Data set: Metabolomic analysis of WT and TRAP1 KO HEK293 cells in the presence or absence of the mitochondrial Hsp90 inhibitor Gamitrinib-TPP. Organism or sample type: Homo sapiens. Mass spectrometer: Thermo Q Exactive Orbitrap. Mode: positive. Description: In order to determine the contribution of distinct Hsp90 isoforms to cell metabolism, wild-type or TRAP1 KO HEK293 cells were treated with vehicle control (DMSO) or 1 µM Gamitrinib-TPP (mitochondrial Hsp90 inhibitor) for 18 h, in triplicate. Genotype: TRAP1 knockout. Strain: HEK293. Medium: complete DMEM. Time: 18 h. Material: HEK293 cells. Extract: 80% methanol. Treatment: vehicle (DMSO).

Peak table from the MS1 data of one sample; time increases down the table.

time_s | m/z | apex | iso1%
748 | 241.227 | 4.2e4 | -
748 | 856.181 | 3.7e4 | -
748 | 645.105 | 3.6e4 | -
748 | 869.096 | 3.1e4 | -
748 | 750.624 | 2.7e4 | -
748 | 70.456 | 2.3e4 | -
749 | 195.017 | 2.4e5 | -
749 | 212.057 | 1.3e5 | -
749 | 519.127 | 7.5e4 | -
749 | 263.050 | 6.5e4 | -
749 | 122.995 | 6.0e4 | -
749 | 337.150 | 2.7e4 | -
749 | 872.089 | 2.6e4 | -
749 | 320.021 | 2.5e4 | -
749 | 172.153 | 2.1e4 | -
749 | 274.274 | 2.1e4 | -
750 | 296.098 | 6.1e4 | -
750 | 159.113 | 4.0e4 | -
750 | 264.039 | 3.6e4 | -
750 | 405.068 | 3.6e4 | -
750 | 278.087 | 3.0e4 | -
750 | 167.045 | 2.6e4 | -
750 | 244.093 | 2.6e4 | -
750 | 610.184 | 2.3e4 | -
750 | 216.160 | 2.0e4 | -
750 | 214.042 | 1.6e4 | -
751 | 639.072 | 1.6e5 | 16
751 | 291.155 | 1.5e5 | 14
751 | 394.193 | 7.1e4 | -
751 | 172.116 | 5.2e4 | -
751 | 227.060 | 4.5e4 | -
751 | 850.108 | 4.5e4 | -
751 | 128.143 | 4.2e4 | -
751 | 244.191 | 3.0e4 | -
751 | 415.149 | 2.9e4 | -
751 | 466.214 | 2.9e4 | -
751 | 113.046 | 2.6e4 | -
751 | 228.232 | 2.2e4 | -
751 | 193.144 | 1.9e4 | -
752 | 819.124 | 2.2e5 | 24
752 | 615.154 | 1.3e5 | 28
752 | 405.009 | 9.2e4 | -
752 | 256.007 | 8.9e4 | -
752 | 249.054 | 8.9e4 | -
752 | 241.049 | 7.3e4 | -
752 | 324.059 | 5.3e4 | -
752 | 184.048 | 4.5e4 | -
752 | 616.046 | 4.0e4 | -
752 | 315.080 | 3.7e4 | -
752 | 447.172 | 3.2e4 | -
752 | 127.061 | 2.5e4 | -
752 | 179.049 | 2.2e4 | -
752 | 341.028 | 2.1e4 | -
752 | 189.123 | 1.7e4 | -
754 | 205.082 | 2.7e5 | -
754 | 389.276 | 1.1e5 | -
754 | 235.092 | 9.6e4 | -
754 | 661.054 | 6.0e4 | -
754 | 158.097 | 4.8e4 | -
754 | 249.144 | 4.6e4 | -
754 | 154.086 | 2.9e4 | -
754 | 153.066 | 2.8e4 | -
754 | 271.036 | 2.2e4 | -
754 | 310.132 | 2.0e4 | -
754 | 187.181 | 2.0e4 | -
754 | 441.145 | 1.9e4 | -
754 | 348.070 | 1.8e4 | -
754 | 230.175 | 1.7e4 | -
755 | 237.996 | 2.5e5 | -
755 | 422.036 | 1.6e5 | -
755 | 841.106 | 1.3e5 | 28
755 | 863.088 | 6.3e4 | -
755 | 228.196 | 3.8e4 | -
755 | 404.023 | 2.9e4 | -
755 | 830.156 | 2.8e4 | -
755 | 183.062 | 2.2e4 | -
755 | 306.075 | 2.0e4 | -
755 | 416.118 | 2.0e4 | -
755 | 146.019 | 1.7e4 | -
756 | 450.018 | 1.7e5 | 15
756 | 652.053 | 1.4e5 | 22
756 | 367.117 | 9.5e4 | -
756 | 407.109 | 6.9e4 | -
756 | 335.074 | 6.3e4 | -
756 | 128.954 | 6.1e4 | -
756 | 472.001 | 4.0e4 | -
756 | 646.044 | 3.2e4 | -
756 | 170.118 | 3.0e4 | -
756 | 394.128 | 2.8e4 | -
756 | 375.966 | 2.4e4 | -
756 | 167.048 | 2.4e4 | -
756 | 180.102 | 2.3e4 | -
756 | 111.067 | 2.1e4 | -
756 | 331.147 | 2.1e4 | -
756 | 214.969 | 2.0e4 | -
756 | 668.027 | 2.0e4 | -
756 | 174.087 | 1.8e4 | -
756 | 168.077 | 1.7e4 | -
756 | 596.163 | 1.5e4 | -
758 | 499.116 | 2.5e5 | 18
758 | 353.984 | 8.3e4 | -
758 | 164.930 | 6.5e4 | -
759 | 247.094 | 1.2e5 | -
759 | 332.002 | 6.2e4 | -
759 | 728.047 | 3.4e4 | -
759 | 521.098 | 2.7e4 | -
759 | 411.161 | 1.9e4 | -
759 | 239.149 | 1.7e4 | -
760 | 379.128 | 4.2e4 | -
760 | 469.106 | 3.4e4 | -
760 | 293.098 | 2.9e4 | -
760 | 684.255 | 2.6e4 | -
760 | 438.172 | 1.4e4 | -
761 | 144.066 | 2.4e5 | -
761 | 168.066 | 1.8e5 | 8
761 | 126.055 | 1.3e5 | -
761 | 706.065 | 1.1e5 | 23
761 | 233.042 | 5.5e4 | -
761 | 551.901 | 3.3e4 | -
761 | 449.953 | 2.4e4 | -
761 | 304.032 | 2.3e4 | -
761 | 102.066 | 2.2e4 | -
761 | 127.039 | 2.2e4 | -
763 | 221.077 | 7.2e4 | -
763 | 253.008 | 6.4e4 | -
763 | 529.919 | 2.8e4 | -
764 | 248.053 | 4.0e4 | -
764 | 169.086 | 1.5e4 | -
765 | 248.088 | 1.2e5 | 13
765 | 231.026 | 5.7e4 | -
765 | 182.045 | 2.2e4 | -
766 | 353.920 | 1.8e5 | -
766 | 540.834 | 1.0e5 | -
766 | 531.864 | 6.5e4 | -
766 | 196.961 | 5.6e4 | -
766 | 116.011 | 3.6e4 | -
766 | 811.729 | 3.1e4 | -
766 | 414.884 | 2.2e4 | -
766 | 392.915 | 2.0e4 | -
766 | 732.772 | 1.9e4 | -
766 | 727.817 | 1.6e4 | -
766 | 86.024 | 1.6e4 | -
766 | 88.039 | 1.5e4 | -
768 | 191.066 | 2.6e5 | 7
768 | 146.980 | 8.0e4 | -
768 | 573.820 | 7.8e4 | -
768 | 654.770 | 7.2e4 | -
768 | 557.860 | 5.8e4 | -
768 | 476.798 | 4.7e4 | -
768 | 556.793 | 4.4e4 | -
768 | 476.827 | 4.2e4 | -
768 | 493.854 | 3.9e4 | -
768 | 140.011 | 3.7e4 | -
768 | 634.796 | 3.1e4 | -
768 | 539.837 | 2.8e4 | -
768 | 233.059 | 2.5e4 | -
768 | 213.016 | 2.5e4 | -
768 | 637.828 | 2.2e4 | -
768 | 642.781 | 1.9e4 | -
768 | 620.799 | 1.8e4 | -
768 | 173.165 | 1.7e4 | -
769 | 460.824 | 2.2e5 | -
769 | 454.816 | 6.2e4 | -
769 | 400.900 | 5.8e4 | -
769 | 396.861 | 5.0e4 | -
769 | 514.837 | 4.9e4 | -
769 | 697.793 | 2.8e4 | -
769 | 680.766 | 2.8e4 | -
769 | 193.032 | 2.7e4 | -
769 | 399.904 | 2.2e4 | -
769 | 373.911 | 2.1e4 | -
769 | 181.015 | 2.1e4 | -
769 | 130.061 | 1.6e4 | -
770 | 578.775 | 9.1e4 | -
770 | 260.053 | 8.9e4 | -
770 | 218.943 | 5.2e4 | -
770 | 98.984 | 2.9e4 | -
770 | 653.786 | 2.4e4 | -
770 | 161.993 | 2.4e4 | -
770 | 316.961 | 2.0e4 | -
770 | 638.741 | 1.9e4 | -
770 | 100.021 | 1.8e4 | -
770 | 507.918 | 1.7e4 | -
770 | 294.938 | 1.6e4 | -
770 | 263.028 | 1.6e4 | -
770 | 362.890 | 1.6e4 | -
772 | 492.008 | 4.3e4 | -
772 | 145.050 | 3.4e4 | -
772 | 671.797 | 3.1e4 | -
772 | 580.783 | 2.4e4 | -
772 | 680.723 | 2.3e4 | -
772 | 430.861 | 2.3e4 | -
772 | 782.714 | 2.0e4 | -
772 | 502.918 | 1.8e4 | -
772 | 337.893 | 1.7e4 | -
772 | 409.941 | 1.7e4 | -
772 | 778.702 | 1.5e4 | -
772 | 442.856 | 1.5e4 | -
772 | 638.811 | 1.5e4 | -
773 | 144.982 | 1.6e5 | -
773 | 498.809 | 7.2e4 | -
773 | 676.752 | 7.1e4 | -
773 | 536.819 | 4.7e4 | -
773 | 658.741 | 4.3e4 | -
773 | 629.841 | 3.6e4 | -
773 | 120.056 | 3.2e4 | -
773 | 617.827 | 2.3e4 | -
773 | 284.053 | 2.0e4 | -
773 | 480.936 | 2.0e4 | -
773 | 214.014 | 1.9e4 | -
773 | 556.863 | 1.6e4 | -
773 | 596.786 | 1.6e4 | -
773 | 248.077 | 1.5e4 | -
774 | 283.019 | 1.8e5 | -
774 | 278.063 | 1.0e5 | -
774 | 414.897 | 4.9e4 | -
774 | 206.066 | 4.0e4 | -
774 | 558.801 | 3.5e4 | -
774 | 816.685 | 3.4e4 | -
774 | 702.748 | 3.2e4 | -
774 | 656.778 | 2.9e4 | -
774 | 120.966 | 2.1e4 | -
774 | 736.719 | 1.6e4 | -
775 | 126.091 | 3.6e4 | -
775 | 323.091 | 3.2e4 | -
775 | 413.887 | 2.3e4 | -
775 | 382.959 | 1.5e4 | -
778 | 402.978 | 1.6e4 | -
778 | 579.842 | 1.5e4 | -
779 | 261.037 | 1.3e5 | -
779 | 291.130 | 1.1e5 | 13
779 | 242.642 | 8.3e4 | 26
779 | 562.816 | 6.4e4 | -
779 | 561.819 | 1.5e4 | -
781 | 358.876 | 2.7e5 | 6
781 | 460.867 | 4.4e4 | -
781 | 698.734 | 3.6e4 | -
781 | 464.839 | 2.1e4 | -
781 | 299.951 | 1.7e4 | -
783 | 338.902 | 7.7e4 | -
783 | 436.879 | 4.5e4 | -
783 | 100.039 | 3.4e4 | -
783 | 416.872 | 3.3e4 | -
783 | 838.668 | 2.1e4 | -
783 | 678.760 | 1.8e4 | -
785 | 482.806 | 3.7e4 | -
785 | 534.856 | 2.7e4 | -
785 | 397.145 | 2.4e4 | -
785 | 384.872 | 2.0e4 | -
785 | 724.730 | 2.0e4 | -
786 | 126.022 | 8.5e4 | -
786 | 600.756 | 3.3e4 | -
786 | 219.005 | 3.3e4 | -
786 | 584.798 | 1.9e4 | -
786 | 237.016 | 1.7e4 | -
786 | 720.715 | 1.6e4 | -
786 | 222.112 | 1.5e4 | -
787 | 374.850 | 2.3e4 | -
787 | 424.156 | 2.2e4 | -
789 | 367.135 | 9.7e4 | 13
789 | 305.080 | 8.4e4 | -
789 | 273.037 | 8.1e4 | -
789 | 256.928 | 2.4e4 | -
790 | 313.029 | 4.7e4 | -
790 | 308.074 | 1.6e4 | -
791 | 256.899 | 3.2e4 | -
791 | 618.767 | 1.6e4 | -
792 | 240.925 | 2.1e5 | -
792 | 243.074 | 1.3e5 | -
792 | 291.047 | 3.3e4 | -
792 | 520.834 | 1.9e4 | -
792 | 482.849 | 1.5e4 | -
792 | 142.061 | 1.5e4 | -
794 | 304.906 | 4.0e4 | -
794 | 622.782 | 3.4e4 | -
794 | 282.924 | 2.7e4 | -
794 | 600.800 | 2.6e4 | -
794 | 482.996 | 2.2e4 | -
794 | 154.061 | 1.9e4 | -
794 | 556.838 | 1.8e4 | -
795 | 274.092 | 3.1e4 | -
795 | 452.054 | 2.8e4 | -
795 | 265.056 | 2.0e4 | -
796 | 332.095 | 1.9e5 | 13
796 | 348.069 | 1.9e4 | -
798 | 292.103 | 2.7e5 | 12
798 | 500.023 | 6.2e4 | -
798 | 190.071 | 5.3e4 | -
798 | 159.076 | 1.8e4 | -
798 | 504.979 | 1.6e4 | -
799 | 207.998 | 7.7e4 | -
799 | 278.910 | 4.1e4 | -
799 | 376.858 | 1.5e4 | -
799 | 383.130 | 1.5e4 | -
799 | 343.040 | 1.5e4 | -
800 | 380.858 | 1.9e5 | 6
800 | 296.098 | 8.9e4 | -
800 | 478.835 | 8.7e4 | -
800 | 418.843 | 5.5e4 | -
800 | 278.881 | 4.8e4 | -
800 | 458.861 | 3.9e4 | -
800 | 88.039 | 2.4e4 | -
800 | 520.791 | 2.3e4 | -
800 | 644.764 | 1.9e4 | -
800 | 338.876 | 1.9e4 | -
800 | 316.894 | 1.5e4 | -
802 | 262.907 | 2.0e5 | -
802 | 303.048 | 3.9e4 | -
802 | 402.840 | 3.1e4 | -
802 | 410.140 | 2.1e4 | -
802 | 484.832 | 1.7e4 | -
802 | 229.980 | 1.5e4 | -
802 | 256.175 | 1.5e4 | -
803 | 360.883 | 6.1e4 | -
803 | 500.818 | 4.9e4 | -
803 | 396.832 | 3.0e4 | -
803 | 440.825 | 2.5e4 | -
803 | 504.831 | 2.4e4 | -
803 | 375.101 | 2.0e4 | -
803 | 542.816 | 1.7e4 | -
803 | 480.843 | 1.6e4 | -
803 | 382.883 | 1.5e4 | -
804 | 353.119 | 1.0e5 | 16
804 | 323.091 | 2.2e4 | -
804 | 462.850 | 1.9e4 | -
804 | 322.873 | 1.8e4 | -
804 | 460.837 | 1.6e4 | -
805 | 178.993 | 2.7e4 | -
805 | 146.118 | 1.6e4 | -
808 | 335.091 | 1.7e4 | -
811 | 665.039 | 2.5e4 | -
811 | 333.058 | 2.4e4 | -
811 | 366.097 | 2.1e4 | -
811 | 351.069 | 2.0e4 | -
811 | 321.058 | 1.7e4 | -
811 | 845.897 | 1.5e4 | -
812 | 171.076 | 1.9e5 | -
812 | 589.044 | 1.4e5 | 20
812 | 258.110 | 7.7e4 | -
812 | 611.026 | 3.1e4 | -
812 | 170.058 | 2.4e4 | -
812 | 226.180 | 2.4e4 | -
812 | 291.119 | 2.2e4 | -
812 | 823.911 | 1.9e4 | -
812 | 629.947 | 1.9e4 | -
812 | 184.082 | 1.8e4 | -
812 | 789.877 | 1.8e4 | -
812 | 134.081 | 1.8e4 | -
812 | 300.202 | 1.6e4 | -
812 | 354.285 | 1.6e4 | -
812 | 650.947 | 1.5e4 | -
812 | 263.028 | 1.5e4 | -
813 | 741.904 | 2.8e4 | -
813 | 703.957 | 2.4e4 | -
813 | 793.892 | 1.5e4 | -
813 | 241.155 | 1.4e4 | -
814 | 278.063 | 2.6e5 | 7
814 | 283.019 | 1.4e5 | -
814 | 605.980 | 1.4e5 | 13
814 | 243.026 | 1.2e5 | -
814 | 225.016 | 1.0e5 | -
814 | 200.023 | 3.8e4 | -
814 | 531.970 | 3.5e4 | -
814 | 567.062 | 3.5e4 | -
814 | 218.984 | 3.2e4 | -
814 | 790.014 | 3.0e4 | -
814 | 364.065 | 2.9e4 | -
814 | 114.095 | 2.6e4 | -
814 | 279.005 | 2.6e4 | -
814 | 266.042 | 2.2e4 | -
814 | 305.001 | 1.8e4 | -
814 | 842.906 | 1.7e4 | -
814 | 767.894 | 1.7e4 | -
814 | 125.082 | 1.6e4 | -
816 | 261.037 | 2.0e5 | 8
816 | 241.049 | 1.5e5 | 8
816 | 206.078 | 8.8e4 | -
816 | 627.947 | 8.7e4 | 32
816 | 262.051 | 8.5e4 | -
816 | 127.039 | 7.9e4 | -
816 | 546.999 | 6.7e4 | -
816 | 183.062 | 2.9e4 | -
816 | 207.005 | 2.9e4 | -
816 | 567.940 | 2.3e4 | -
816 | 318.040 | 2.2e4 | -
816 | 240.065 | 2.0e4 | -
816 | 158.013 | 1.9e4 | -
816 | 538.083 | 1.9e4 | -
816 | 136.057 | 1.8e4 | -
816 | 140.082 | 1.6e4 | -
816 | 230.175 | 1.6e4 | -
816 | 260.053 | 1.5e4 | -
816 | 173.092 | 1.5e4 | -
817 | 199.039 | 1.1e5 | -
817 | 586.977 | 7.9e4 | -
817 | 140.002 | 6.5e4 | -
817 | 725.925 | 5.6e4 | 23
817 | 768.032 | 4.0e4 | -
817 | 260.011 | 3.7e4 | -
817 | 647.936 | 3.5e4 | -
